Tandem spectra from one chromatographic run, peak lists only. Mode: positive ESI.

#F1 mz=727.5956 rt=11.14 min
peak_mz: 158.9584,180.9769,226.9532,253.8764,317.1357,320.8616,395.1452,420.8847,430.9135,433.4995,456.8332,490.4156,498.9047,525.8564,566.8455,592.8214,634.8676,641.5289,645.4058,657.3702,662.4637,685.4318,686.4332,687.0379,687.4389,693.4007,725.3865,725.5880
height: 140,89,75,80,73,80,87,127,71,78,75,80,73,98,76,93,87,86,75,73,76,999,415,80,144,73,75,71

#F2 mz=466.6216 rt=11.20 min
peak_mz: 177.1183,216.9284,226.9498,242.2819,243.1376,248.9247,261.7324,265.9625,284.8114,289.0076,294.9384,318.2103,329.2453,342.9146,346.9951,362.9262,363.2701,369.3642,397.1135,400.1849,422.3402,433.7437,463.2751,463.7749,464.1451,464.2995,464.5165,465.0846
height: 385,319,655,270,328,287,295,999,319,278,385,360,319,303,475,328,295,409,303,360,377,401,418,704,426,303,328,311

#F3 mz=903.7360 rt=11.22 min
peak_mz: 158.9625,159.9639,226.9505,243.9389,294.9726,306.8904,362.9249,387.2846,405.9221,430.9132,455.3190,498.9055,519.0168,521.2543,559.3414,566.8830,591.2542,631.4671,634.8887,692.7925,702.8596,770.8513,773.8561,839.4927,851.6619,886.5441,901.5433,901.6147
height: 135,90,999,75,85,79,154,80,74,136,153,89,98,79,85,87,179,75,123,79,95,213,79,220,79,90,159,87

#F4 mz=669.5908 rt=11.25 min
peak_mz: 158.9645,175.9524,216.9227,226.9523,227.9481,228.9618,283.2653,294.9455,313.2177,330.2031,351.2380,362.9274,411.2443,430.9148,431.9155,498.8115,498.8920,505.0578,532.9372,598.4748,600.3847,639.3936,640.4256,666.4436,666.6244,667.5297,667.5873,667.6782
height: 462,347,338,562,677,446,718,396,347,347,413,776,347,999,355,371,776,371,347,371,471,429,446,388,355,446,388,380

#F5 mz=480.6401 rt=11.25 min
peak_mz: 158.9688,222.2247,226.9517,228.2703,242.2871,256.2912,291.2455,308.3238,332.0464,345.2404,353.1501,371.1758,414.3049,433.6943,439.2488,440.9689,441.2830,441.3348,442.2965,446.3510,463.8026,464.5143,477.3985,478.4931,478.5285
height: 633,588,344,610,522,999,600,400,577,433,588,533,500,388,477,477,855,366,477,388,422,411,300,500,455

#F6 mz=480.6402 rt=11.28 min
peak_mz: 56.0671,125.0170,209.0348,232.9778,242.2780,251.0547,255.9659,256.2621,257.3050,270.0980,270.3139,289.1331,312.0912,343.1318,367.7211,369.1383,411.1306,437.9895,441.2141,441.3022,451.3929,452.2939,477.2568,478.7840
height: 863,677,914,711,779,593,660,593,728,610,660,593,881,999,593,728,863,627,542,863,694,796,813,745

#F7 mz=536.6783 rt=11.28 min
peak_mz: 197.9809,200.9461,215.1089,226.9481,252.8742,265.9603,284.2975,299.3256,304.7902,318.7960,334.3489,340.3469,372.1689,411.2113,453.7832,469.3156,473.7722,488.7813,489.4106,492.5591,493.5622,494.5296,498.9929,533.3311,533.8346,534.4259,534.5513,534.6027
height: 640,553,349,407,456,349,592,369,407,349,485,563,456,359,388,611,388,378,446,679,495,602,417,436,436,388,999,786

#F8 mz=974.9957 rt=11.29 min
peak_mz: 191.8576,226.9506,227.9504,228.9614,294.9347,338.0342,362.9235,438.2061,438.5057,454.5059,498.8818,508.5829,561.2440,603.3619,621.4103,635.1776,694.8206,702.8650,703.8647,732.2300,770.8453,835.1784,836.8528,838.8381,839.4832,906.8430,908.3568,949.2441
height: 93,999,95,95,95,119,245,99,164,110,99,133,97,97,115,95,95,314,126,110,146,95,97,99,312,110,106,104

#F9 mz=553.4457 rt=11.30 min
peak_mz: 216.9148,243.1214,254.2775,270.3133,289.9180,291.1119,293.0642,312.3261,325.8838,352.8994,385.1793,441.2134,442.2151,453.8941,455.3121,492.5580,497.2764,497.3519,498.2790,499.2795,509.4258,509.5404,550.6216,551.2784,551.3558,551.4513,551.5837,551.6269
height: 40,33,40,62,43,37,36,52,34,35,34,108,61,36,33,34,999,103,367,199,32,41,154,40,90,36,55,90

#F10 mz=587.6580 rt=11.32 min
peak_mz: 144.9352,163.0691,216.9189,241.0345,252.8705,262.8596,268.3015,295.0059,302.2897,311.9323,377.1292,420.8628,422.1661,445.2568,448.8712,545.4160,550.1062,551.7831,554.3712,577.1762,584.3267,584.8512,585.4176
height: 999,610,762,728,593,661,643,643,915,796,796,864,610,728,593,593,880,643,627,610,661,677,796

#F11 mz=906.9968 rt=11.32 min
peak_mz: 57.0473,143.0891,157.1219,158.9607,226.9508,311.2789,362.9241,430.9073,432.9925,495.5548,522.5894,547.2441,552.5032,555.4307,566.8885,591.2590,592.0973,592.2574,605.9100,634.8690,662.3486,702.8587,839.4835,840.4922,841.4973,903.5714,904.5588,904.6574
height: 97,95,95,119,999,99,207,163,91,112,112,91,114,99,176,277,91,110,91,271,87,119,286,195,102,108,334,118

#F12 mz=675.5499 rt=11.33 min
peak_mz: 94.0586,181.1128,192.0667,200.9485,203.0978,216.9189,226.9489,232.9044,264.9254,265.9617,268.1875,270.9189,289.1662,299.1528,312.1678,336.9367,362.9188,406.9439,438.1592,440.2320,471.4435,540.8886,581.4775,607.5619,635.4102,672.3434,672.4736,673.4007
height: 333,325,341,666,349,390,999,357,333,390,325,463,333,357,341,479,325,325,390,333,325,325,398,325,382,325,406,585

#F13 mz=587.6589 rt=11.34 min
peak_mz: 122.0944,226.9434,292.2979,294.9304,302.1787,322.0794,359.1800,372.1714,377.7474,378.3975,398.8110,415.2067,430.9162,453.1678,470.7045,510.3824,522.9210,539.5845,541.8028,544.5235,545.3923,555.3511,575.2314,582.6078,584.3594,584.5623,584.8603,585.4792
height: 629,589,589,561,602,602,547,807,629,602,629,615,725,561,589,589,615,794,643,561,575,643,589,547,615,780,807,999

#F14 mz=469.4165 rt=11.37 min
peak_mz: 135.0013,158.9663,197.0968,200.9515,226.9540,264.9256,265.9610,269.9766,297.6885,304.0155,334.8180,348.9953,352.7939,390.0143,398.3702,403.1993,417.7742,466.3145,466.5312,466.8279,467.2926,467.3779,467.4146,467.5366,467.6535
height: 54,51,54,46,47,55,97,74,50,53,55,84,50,53,47,58,50,53,999,63,84,33,38,801,65

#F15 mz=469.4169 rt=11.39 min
peak_mz: 123.1153,151.1119,172.1195,185.0583,200.9520,217.0663,221.9696,239.1205,257.7492,262.0096,265.9619,270.3045,271.1558,301.1709,329.1637,362.9177,431.3187,453.3787,465.2179,466.3122,466.4279,466.5344,466.6635,466.8136,467.1058,467.2884,467.3191,467.5383
height: 49,49,61,51,63,47,46,58,53,48,79,56,50,53,49,50,48,48,48,127,52,999,55,137,81,74,91,943

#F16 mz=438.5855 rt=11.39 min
peak_mz: 158.9588,159.1219,213.2337,214.2560,216.9198,221.0485,371.1647,386.2868,397.0781,436.1617,436.4921
height: 482,541,423,446,458,423,999,435,470,376,493

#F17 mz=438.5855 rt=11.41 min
peak_mz: 171.1546,213.1259,214.2538,226.9419,233.9934,239.0586,242.2815,243.2864,243.8237,253.8689,255.2850,265.0847,284.2910,299.9836,302.1866,309.7367,314.3523,315.1538,357.8661,371.1624,372.1645,418.4584,435.8243,436.3708,436.9530
height: 385,440,715,348,522,532,412,339,321,403,449,330,467,376,485,412,330,394,385,999,724,412,275,431,321

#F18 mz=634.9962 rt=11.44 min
peak_mz: 158.9628,226.9512,227.9566,255.2116,294.9378,322.3087,362.9240,363.9307,364.9402,365.3433,425.7971,430.9119,431.9210,432.9240,482.5137,498.8993,565.1301,566.8770,567.5644,569.3181,593.4207,600.3830,631.4419,631.4790,632.4395,633.1522,633.2223,633.4149
height: 332,999,77,64,64,65,772,156,65,87,77,554,71,70,80,132,74,112,64,94,75,67,67,64,149,65,75,330

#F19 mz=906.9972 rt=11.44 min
peak_mz: 123.9865,195.8639,226.9507,238.9076,323.2526,362.9254,383.1865,444.1703,485.2319,498.9053,499.9174,505.2430,516.2515,531.2325,559.2248,560.2411,575.2612,591.2542,592.2616,611.9065,633.3976,634.8743,702.8576,733.5706,838.8159,839.4870,903.5613,904.5526
height: 95,101,999,115,82,238,84,86,112,114,132,84,103,130,163,105,86,260,251,112,84,213,227,99,112,203,149,233

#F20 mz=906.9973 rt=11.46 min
peak_mz: 158.9645,181.8474,226.9497,362.9293,430.9112,431.9072,476.2448,477.2531,480.2298,498.8951,503.2418,531.2412,559.2283,566.8843,583.2495,591.2586,592.2565,634.8736,674.5477,702.8497,770.8456,825.5198,838.8441,839.4883,885.5436,903.5579,904.5623,904.6467
height: 162,108,999,272,170,110,114,140,112,308,162,184,202,296,138,312,324,456,122,204,410,112,132,116,168,364,320,130

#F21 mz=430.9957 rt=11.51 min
peak_mz: 59.9884,90.9771,98.9735,137.1324,146.1214,149.0175,158.9639,165.0909,166.0896,173.1261,173.9148,182.8958,191.1044,205.1172,226.9032,226.9509,227.9580,229.1601,233.1509,252.8770,311.3076,354.2123,362.9271,397.7518,428.3019,428.3600,429.3224,429.3706
height: 29,23,26,31,24,27,59,46,23,24,27,25,31,28,22,999,27,26,23,24,22,27,58,23,30,27,23,105

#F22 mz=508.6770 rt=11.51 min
peak_mz: 84.1113,193.0916,226.2502,226.9504,228.1520,242.9264,254.2907,256.2588,270.3142,306.0352,371.1684,438.2350,446.7875,450.4926,451.7860,457.1740,465.3888,469.3447,469.7867,471.8075,474.3006,477.2610,488.2357,505.4274,505.5097,506.4128,506.5219,506.5737
height: 205,211,244,228,222,205,222,389,466,233,311,289,222,228,228,228,211,999,272,233,244,211,233,216,400,216,216,511

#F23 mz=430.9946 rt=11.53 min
peak_mz: 141.1634,149.0885,157.9870,158.9634,165.0940,184.8950,226.9043,226.9519,227.9561,229.0795,229.1186,298.9719,299.1646,311.2803,353.2590,362.9238,373.2226,428.2389,429.2429,429.3171,429.3777
height: 31,33,33,172,31,39,44,999,109,31,34,28,33,28,32,50,32,31,43,85,35

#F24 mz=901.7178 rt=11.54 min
peak_mz: 218.9206,226.9525,294.9381,362.9216,430.9123,435.1632,449.3163,498.9010,503.2426,514.2393,531.2416,532.2484,551.1550,559.2409,591.2615,592.2612,634.8669,702.8713,770.8482,823.4268,823.5144,824.5158,851.5044,852.5323,883.5400,884.5440,885.5489,885.6691
height: 173,895,142,405,387,145,152,229,179,167,220,170,142,427,999,254,195,155,198,158,238,427,424,155,520,517,186,183

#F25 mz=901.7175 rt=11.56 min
peak_mz: 158.9625,226.9496,227.9516,294.9368,362.9240,430.9138,498.8983,531.2400,532.2408,549.2390,558.8655,559.2360,566.8785,591.2580,592.2657,634.8699,702.8629,770.8655,823.5197,824.5143,838.8437,851.5067,852.5074,883.5369,884.5455,885.5330,886.5558,898.5942
height: 177,999,272,253,232,170,140,249,140,177,128,234,253,559,239,144,312,204,308,215,151,518,215,634,338,135,182,140

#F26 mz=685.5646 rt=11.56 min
peak_mz: 190.0947,214.1493,219.1438,226.9494,243.1808,280.0943,281.0486,322.8773,332.1327,333.2616,346.7871,362.9359,378.9059,410.8601,422.8951,520.7449,611.4198,618.5411,619.4570,621.4166,649.4352,671.9103,681.3627,682.4507,682.5684,683.4307,683.5462,683.6138
height: 233,359,263,359,245,269,275,239,227,263,293,425,239,245,251,233,233,293,227,275,263,293,227,245,287,999,467,257

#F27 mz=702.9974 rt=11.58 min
peak_mz: 147.1217,158.9639,222.1119,226.9510,294.9401,362.9260,363.9174,390.2826,428.4015,430.9145,431.9121,432.9088,462.3806,494.5602,498.9045,551.3457,566.8847,568.9035,634.8890,635.8857,663.4730,669.4745,698.9926,699.4942,699.9221,699.9969,700.6224,701.3839
height: 90,355,94,999,110,552,105,90,84,608,110,137,118,101,453,107,380,94,84,86,110,88,400,554,105,273,99,123

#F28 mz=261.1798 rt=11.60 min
peak_mz: 178.9878,241.2295,259.0282,259.1163
height: 658,473,359,999

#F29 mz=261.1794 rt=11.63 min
peak_mz: 118.9637,180.9868,191.0639,191.8983,197.8795,222.1109,245.1142,246.2715,259.0306,259.0807,259.1143,259.1586,259.1845,259.2980
height: 329,217,267,273,217,273,341,242,230,589,999,292,261,255

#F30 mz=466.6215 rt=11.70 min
peak_mz: 127.1419,142.1553,158.9606,212.2347,224.9409,226.9543,242.2842,243.1775,265.9575,271.3157,283.1609,284.3040,328.0000,334.2721,358.2724,369.1608,397.3230,430.3015,430.9167,448.3239,451.4178,457.3354,463.2101,463.2942,463.3429,463.4543,464.5174,464.7876
height: 388,416,379,462,490,999,546,342,407,416,398,425,425,379,388,398,361,407,351,370,361,518,407,546,351,398,537,407

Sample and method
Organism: Cyanobacteria
Instrument: maXis
Study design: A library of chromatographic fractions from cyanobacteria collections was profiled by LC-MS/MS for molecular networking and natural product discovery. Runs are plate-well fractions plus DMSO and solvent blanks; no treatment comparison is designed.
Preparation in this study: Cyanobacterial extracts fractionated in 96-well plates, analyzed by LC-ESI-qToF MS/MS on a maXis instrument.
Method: LC-ESI-qToF MS/MS, maXis
Title: Cyanobacteria
MassIVE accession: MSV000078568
